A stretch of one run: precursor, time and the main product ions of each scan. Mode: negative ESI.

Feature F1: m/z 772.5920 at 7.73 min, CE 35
158.9742[6%] | 375.2370[9%] | 462.2838[80%] | 480.2941[6%] | 489.3203[7%] | 564.5329[8%] | 594.3804[100%] | 726.4775[51%] | 726.5865[22%]

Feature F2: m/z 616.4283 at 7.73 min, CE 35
78.9182[25%] | 375.2371[13%] | 462.2841[9%] | 480.2949[100%] | 554.3121[4%] | 570.3447[52%]

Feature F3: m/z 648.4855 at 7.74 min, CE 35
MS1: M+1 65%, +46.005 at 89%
110.9751[100%] | 480.2943[7%] | 612.3879[5%]

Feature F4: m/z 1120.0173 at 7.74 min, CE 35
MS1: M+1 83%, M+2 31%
237.2206[9%] | 254.2473[5%] | 280.2624[21%] | 504.4734[5%] | 506.4934[4%] | 536.5016[100%] | 582.5063[11%]

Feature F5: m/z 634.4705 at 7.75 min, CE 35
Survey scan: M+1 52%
78.9586[5%] | 96.9595[100%] | 96.9690[18%] | 537.3299[5%] | 587.6080[4%]

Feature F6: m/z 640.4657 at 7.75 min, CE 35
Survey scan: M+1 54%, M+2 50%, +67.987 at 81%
99.1926[7%] | 102.6018[8%] | 102.9562[79%] | 104.8130[9%] | 104.8169[11%] | 139.2632[7%] | 173.4050[100%] | 193.7831[8%] | 215.3008[9%]

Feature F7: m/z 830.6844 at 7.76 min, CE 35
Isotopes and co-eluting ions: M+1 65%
95.0798[8%] | 96.9594[7%] | 174.7997[10%] | 220.1455[39%] | 220.2155[11%] | 221.1532[92%] | 236.1038[100%] | 279.2316[25%] | 293.1741[65%] | 398.2468[11%] | 479.5066[12%] | 645.6667[13%] | 770.5656[25%]

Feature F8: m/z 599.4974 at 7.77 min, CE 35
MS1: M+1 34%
84.0469[26%] | 100.9294[21%] | 138.8423[24%] | 155.8402[25%] | 175.8304[22%] | 202.1419[24%] | 336.0566[25%] | 463.2716[100%] | 553.3200[51%]

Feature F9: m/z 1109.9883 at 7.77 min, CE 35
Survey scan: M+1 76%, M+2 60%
127.1543[5%] | 133.0747[5%] | 136.8979[5%] | 198.1305[6%] | 201.9210[6%] | 243.1536[7%] | 306.6985[7%] | 372.8902[7%] | 379.3131[8%] | 489.4955[8%] | 572.4788[100%] | 717.5880[11%] | 898.9050[7%]

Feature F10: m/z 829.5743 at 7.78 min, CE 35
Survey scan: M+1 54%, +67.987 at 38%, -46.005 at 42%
89.9102[16%] | 92.0963[16%] | 96.9593[29%] | 98.9943[17%] | 99.8769[18%] | 120.1237[19%] | 125.0964[27%] | 136.8593[22%] | 152.8025[24%] | 160.9454[24%] | 181.0105[26%] | 236.8317[35%] | 265.1584[30%] | 401.8842[34%] | 417.3536[33%] | 689.7976[31%] | 769.6112[52%] | 829.5734[100%]

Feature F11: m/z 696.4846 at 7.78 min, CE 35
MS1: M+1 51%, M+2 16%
100.9329[83%] | 115.9199[57%] | 158.9745[100%]

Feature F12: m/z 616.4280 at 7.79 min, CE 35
78.9182[21%] | 375.2372[15%] | 462.2846[15%] | 480.2949[100%] | 480.3342[5%] | 554.3158[6%] | 570.3444[69%]

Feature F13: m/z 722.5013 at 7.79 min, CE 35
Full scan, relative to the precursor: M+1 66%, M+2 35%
97.9243[15%] | 100.9336[99%] | 102.8835[17%] | 114.1024[15%] | 115.9209[42%] | 158.9754[100%] | 271.3143[14%] | 302.0598[15%] | 314.1755[17%] | 474.3112[17%] | 475.3270[14%]

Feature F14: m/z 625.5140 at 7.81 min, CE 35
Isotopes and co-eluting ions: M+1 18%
95.1274[52%] | 103.0646[54%] | 125.8665[51%] | 148.9562[54%] | 205.2020[57%] | 315.0601[87%] | 447.1559[77%] | 579.2545[100%]

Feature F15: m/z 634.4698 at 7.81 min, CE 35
96.9594[100%] | 145.8263[41%] | 159.9384[40%] | 237.2443[42%] | 241.1348[39%] | 259.9171[40%] | 272.9558[42%] | 290.7735[39%]

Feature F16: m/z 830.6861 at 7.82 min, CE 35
88.0547[22%] | 103.0225[32%] | 112.9848[32%] | 139.9654[37%] | 221.1538[96%] | 236.1036[100%] | 246.8863[49%] | 250.3048[47%] | 266.8494[44%] | 293.1738[91%] | 480.4478[56%] | 515.9127[50%] | 818.3060[50%]

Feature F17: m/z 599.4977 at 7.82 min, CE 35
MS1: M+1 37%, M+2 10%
84.0683[17%] | 89.9537[19%] | 104.9870[20%] | 206.8884[17%] | 290.8320[16%] | 309.0797[18%] | 388.2870[18%] | 463.2709[100%] | 553.3226[41%] | 599.5001[23%]

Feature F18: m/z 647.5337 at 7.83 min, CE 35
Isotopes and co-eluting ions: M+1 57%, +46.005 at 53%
84.0084[97%] | 101.0313[47%] | 104.9297[55%] | 104.9344[57%] | 115.0554[62%] | 213.8415[46%] | 258.2516[51%] | 349.2076[55%] | 562.5191[100%]

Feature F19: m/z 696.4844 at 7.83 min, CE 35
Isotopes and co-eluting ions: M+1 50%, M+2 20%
100.9328[100%] | 115.9198[55%] | 158.9743[97%] | 224.8628[4%] | 342.8542[4%]

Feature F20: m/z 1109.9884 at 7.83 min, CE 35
127.8732[76%] | 154.9570[73%] | 168.1612[86%] | 600.1837[100%] | 731.5840[89%]

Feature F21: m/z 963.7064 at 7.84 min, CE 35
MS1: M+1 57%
102.1112[42%] | 144.0637[60%] | 162.9993[63%] | 164.9324[71%] | 171.9504[88%] | 333.0202[74%] | 479.7411[100%] | 537.0714[81%]

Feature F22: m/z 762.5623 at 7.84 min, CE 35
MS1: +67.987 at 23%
255.2312[100%] | 464.3111[4%] | 702.5400[95%]

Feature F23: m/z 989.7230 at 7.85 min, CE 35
145.0252[72%] | 145.8813[76%] | 341.3418[88%] | 355.1424[100%]

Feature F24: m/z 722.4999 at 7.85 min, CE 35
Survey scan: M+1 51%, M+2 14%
100.9336[86%] | 104.9443[5%] | 115.9208[52%] | 154.8450[5%] | 157.8520[6%] | 158.9756[100%] | 230.1298[6%] | 255.7102[6%] | 296.7524[6%] | 345.2076[6%] | 356.9434[5%] | 376.8444[5%] | 483.9428[6%] | 488.9376[6%]

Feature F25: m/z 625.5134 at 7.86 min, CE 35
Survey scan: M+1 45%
92.0271[36%] | 119.9295[35%] | 147.1718[37%] | 179.0097[38%] | 236.1044[70%] | 311.7205[45%] | 315.0610[100%] | 447.1577[100%] | 525.0663[40%]

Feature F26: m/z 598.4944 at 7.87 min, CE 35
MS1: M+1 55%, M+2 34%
108.9553[18%] | 112.1460[16%] | 124.8483[17%] | 153.0220[26%] | 268.0594[18%] | 302.2830[22%] | 359.1722[18%] | 370.6737[17%] | 376.9272[17%] | 439.0101[20%] | 463.2715[100%] | 490.4841[21%] | 501.5348[19%] | 553.3217[70%] | 561.4276[19%]

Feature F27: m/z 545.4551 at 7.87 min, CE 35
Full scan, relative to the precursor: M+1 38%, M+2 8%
104.8659[5%] | 376.2342[4%] | 481.2972[21%] | 487.4145[21%] | 499.3078[28%] | 545.4550[100%]

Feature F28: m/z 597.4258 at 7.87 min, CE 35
81.4781[13%] | 104.9097[16%] | 117.1497[15%] | 172.2758[16%] | 173.4015[100%] | 173.4110[70%] | 563.8694[15%]

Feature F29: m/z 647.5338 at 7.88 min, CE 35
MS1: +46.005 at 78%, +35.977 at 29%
84.0086[100%] | 108.0188[61%] | 218.8415[70%] | 220.1961[77%] | 333.2715[59%] | 618.7128[72%]

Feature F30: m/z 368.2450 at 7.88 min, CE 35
104.9408[25%] | 127.1116[27%] | 224.0759[66%] | 296.0957[80%] | 324.0914[100%]

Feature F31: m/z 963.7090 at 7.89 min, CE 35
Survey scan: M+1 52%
100.9814[51%] | 184.8779[68%] | 215.9263[69%] | 275.0032[78%] | 351.1584[80%] | 450.4781[84%] | 624.8773[95%] | 631.4956[88%] | 795.5620[100%] | 854.6014[93%] | 929.5374[97%]

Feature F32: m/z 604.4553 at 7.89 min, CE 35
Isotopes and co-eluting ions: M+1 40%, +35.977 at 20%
112.9848[5%] | 356.2787[100%]

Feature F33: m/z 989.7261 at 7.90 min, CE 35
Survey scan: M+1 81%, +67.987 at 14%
104.9121[63%] | 126.0310[68%] | 232.8103[85%] | 265.9153[93%] | 281.2466[90%] | 307.2175[78%] | 384.8483[100%] | 406.3816[87%]

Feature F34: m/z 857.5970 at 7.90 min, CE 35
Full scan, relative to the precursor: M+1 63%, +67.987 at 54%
112.9849[91%] | 116.9911[27%] | 118.8799[30%] | 146.9720[39%] | 162.1740[39%] | 171.2082[49%] | 186.0560[41%] | 212.9333[47%] | 272.1185[57%] | 280.1176[43%] | 296.2321[45%] | 299.7111[46%] | 329.0302[47%] | 461.3859[51%] | 543.1500[47%] | 649.4866[54%] | 729.5884[100%]

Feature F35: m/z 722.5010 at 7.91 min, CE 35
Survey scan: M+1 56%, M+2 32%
100.9336[100%] | 103.0463[38%] | 104.8965[37%] | 115.9203[48%] | 158.9751[78%] | 355.7405[35%]

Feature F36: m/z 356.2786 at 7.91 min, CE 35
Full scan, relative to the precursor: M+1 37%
76.9265[9%] | 101.9731[12%] | 104.8680[11%] | 136.1530[9%] | 170.9952[10%] | 188.8478[11%] | 203.8189[10%] | 356.2787[100%]

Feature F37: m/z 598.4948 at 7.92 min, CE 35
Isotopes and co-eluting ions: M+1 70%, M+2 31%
83.9000[76%] | 102.0763[88%] | 244.8848[84%] | 499.0121[82%] | 523.1548[100%] | 592.7411[94%]

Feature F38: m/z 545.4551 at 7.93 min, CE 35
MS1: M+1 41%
80.9094[4%] | 86.9026[4%] | 111.9340[4%] | 117.0096[4%] | 126.8617[4%] | 140.1810[4%] | 280.8500[4%] | 283.9535[5%] | 296.9420[5%] | 337.3303[5%] | 387.2051[5%] | 418.9468[5%] | 448.6580[5%] | 481.2968[15%] | 487.4140[18%] | 499.3079[18%] | 507.5954[5%] | 545.4557[100%]

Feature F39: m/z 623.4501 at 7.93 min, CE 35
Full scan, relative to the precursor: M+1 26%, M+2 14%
197.2472[100%] | 444.0242[91%] | 610.2720[94%] | 612.1644[92%]

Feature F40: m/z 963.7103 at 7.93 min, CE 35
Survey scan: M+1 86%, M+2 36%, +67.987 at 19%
105.1377[55%] | 263.2013[85%] | 369.2216[97%] | 503.1357[96%] | 543.6048[100%]

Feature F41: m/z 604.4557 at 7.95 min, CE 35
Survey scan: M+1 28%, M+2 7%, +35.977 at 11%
356.2787[100%]

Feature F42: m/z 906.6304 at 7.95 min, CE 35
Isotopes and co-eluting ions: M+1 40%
96.9595[7%] | 97.0421[5%] | 98.8532[5%] | 101.9973[6%] | 132.1491[7%] | 148.8477[8%] | 192.0768[8%] | 196.8016[9%] | 240.2761[10%] | 340.6635[10%] | 464.4572[10%] | 467.7588[11%] | 516.1209[11%] | 774.0226[11%] | 776.9922[11%] | 906.6298[100%]

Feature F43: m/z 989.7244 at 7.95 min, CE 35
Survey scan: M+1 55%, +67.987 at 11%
109.0299[54%] | 290.3339[86%] | 309.8773[85%] | 341.9503[86%] | 711.6433[100%] | 879.0656[91%]

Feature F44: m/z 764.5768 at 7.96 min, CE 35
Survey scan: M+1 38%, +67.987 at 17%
122.0869[5%] | 148.9112[5%] | 188.1954[9%] | 255.2314[59%] | 256.2204[6%] | 256.2344[38%] | 310.2826[7%] | 402.9373[8%] | 467.3276[10%] | 504.4077[8%] | 629.5189[31%] | 705.1464[7%] | 705.5603[100%] | 719.5697[26%]

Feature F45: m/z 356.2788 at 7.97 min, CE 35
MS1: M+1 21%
66.9665[8%] | 70.0271[8%] | 91.9813[8%] | 106.1305[8%] | 122.1546[12%] | 196.1273[7%] | 294.7844[9%] | 356.2789[100%]

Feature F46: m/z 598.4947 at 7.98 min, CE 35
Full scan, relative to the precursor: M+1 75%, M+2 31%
161.1818[66%] | 174.9549[100%] | 221.7895[70%] | 387.0457[89%] | 389.2215[67%] | 410.4312[73%] | 417.1808[72%] | 579.3583[70%] | 588.5403[71%]

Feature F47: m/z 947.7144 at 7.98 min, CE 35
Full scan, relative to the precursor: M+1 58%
111.0114[52%] | 113.0395[55%] | 135.0263[66%] | 140.0819[59%] | 158.0907[78%] | 177.8924[73%] | 203.0322[77%] | 220.8464[92%] | 376.3034[80%] | 416.7355[100%] | 608.8984[92%] | 918.8693[94%]

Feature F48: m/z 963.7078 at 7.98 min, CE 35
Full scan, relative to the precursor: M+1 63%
104.0722[44%] | 109.8789[41%] | 154.1591[78%] | 173.9907[64%] | 342.8908[86%] | 367.0664[81%] | 458.1834[81%] | 589.1360[83%] | 712.0919[100%]

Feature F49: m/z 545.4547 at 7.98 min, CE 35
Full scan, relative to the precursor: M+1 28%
224.2765[20%] | 265.7965[22%] | 290.8429[20%] | 304.1589[19%] | 357.4399[19%] | 481.2964[63%] | 499.3078[100%] | 542.7292[18%] | 545.4554[89%]

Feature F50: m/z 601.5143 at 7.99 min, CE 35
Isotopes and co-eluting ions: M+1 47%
76.7384[14%] | 85.6811[15%] | 89.5272[12%] | 95.2236[12%] | 96.0356[11%] | 122.1667[15%] | 137.5868[13%] | 155.5125[12%] | 173.4001[42%] | 173.4096[100%] | 180.3951[11%] | 573.1065[15%]

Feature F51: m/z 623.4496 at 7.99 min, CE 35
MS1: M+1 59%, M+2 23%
110.8446[76%] | 207.9429[100%] | 292.9458[96%] | 356.0942[77%] | 420.7055[95%] | 462.5285[98%]

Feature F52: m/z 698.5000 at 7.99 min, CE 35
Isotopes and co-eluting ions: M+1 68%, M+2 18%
100.9336[100%] | 115.9208[82%] | 158.9756[95%] | 161.8073[12%] | 332.9015[15%] | 355.0130[13%] | 420.1843[15%] | 461.2974[12%] | 471.9243[13%] | 495.8671[13%] | 622.1242[14%] | 623.7867[16%]

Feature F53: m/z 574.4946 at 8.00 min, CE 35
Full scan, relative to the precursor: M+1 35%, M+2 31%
80.9966[33%] | 156.1068[35%] | 277.1747[42%] | 574.4952[100%]

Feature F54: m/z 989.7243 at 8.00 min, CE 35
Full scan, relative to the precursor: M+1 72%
100.8667[56%] | 112.0323[54%] | 112.9853[79%] | 117.0557[51%] | 136.0248[76%] | 141.1852[58%] | 153.0015[67%] | 173.1777[72%] | 192.8202[76%] | 281.2478[100%] | 306.3639[86%] | 740.5901[95%]

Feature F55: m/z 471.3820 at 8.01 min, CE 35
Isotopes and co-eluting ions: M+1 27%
107.9978[6%] | 139.0061[11%] | 201.0907[8%] | 226.8031[6%] | 368.3696[6%] | 471.3823[100%]

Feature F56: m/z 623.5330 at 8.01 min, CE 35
84.0085[45%] | 89.0836[34%] | 92.9449[29%] | 349.0921[36%] | 531.4392[100%] | 538.5219[42%]

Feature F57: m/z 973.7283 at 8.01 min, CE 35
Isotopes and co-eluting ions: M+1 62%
112.9846[92%] | 229.1596[87%] | 288.9101[96%] | 311.1024[93%] | 472.1949[100%]

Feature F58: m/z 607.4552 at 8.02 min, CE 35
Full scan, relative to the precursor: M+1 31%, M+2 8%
232.0590[19%] | 241.7234[18%] | 339.4066[23%] | 358.8038[21%] | 538.7947[20%] | 562.5185[100%]

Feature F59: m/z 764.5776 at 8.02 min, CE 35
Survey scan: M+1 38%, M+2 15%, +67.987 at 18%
90.8829[5%] | 119.9923[8%] | 136.0457[7%] | 172.8481[9%] | 173.2230[8%] | 189.9742[8%] | 212.1566[10%] | 253.9715[9%] | 255.2313[31%] | 256.2351[19%] | 304.9296[11%] | 627.5149[24%] | 628.5203[16%] | 629.5217[100%] | 699.5579[12%] | 705.5597[70%] | 719.5692[70%] | 724.0645[11%]

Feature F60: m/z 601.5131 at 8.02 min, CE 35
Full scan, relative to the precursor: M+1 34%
90.9588[100%] | 115.1574[88%] | 125.9205[99%] | 163.0692[75%] | 207.0668[96%] | 236.9365[90%] | 260.9990[89%] | 264.2418[97%] | 423.6824[88%] | 480.0598[91%] | 485.2511[92%]

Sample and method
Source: Homo sapiens
Acquired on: Obitrap ID-X Tribrid
Run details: method: HILIC, negative ESI, metabolomics; clinical group: deceased body donor; time: 2-10 days (fresh, pre-placement); material: tibial bone; decomposition stage: Fresh
Title: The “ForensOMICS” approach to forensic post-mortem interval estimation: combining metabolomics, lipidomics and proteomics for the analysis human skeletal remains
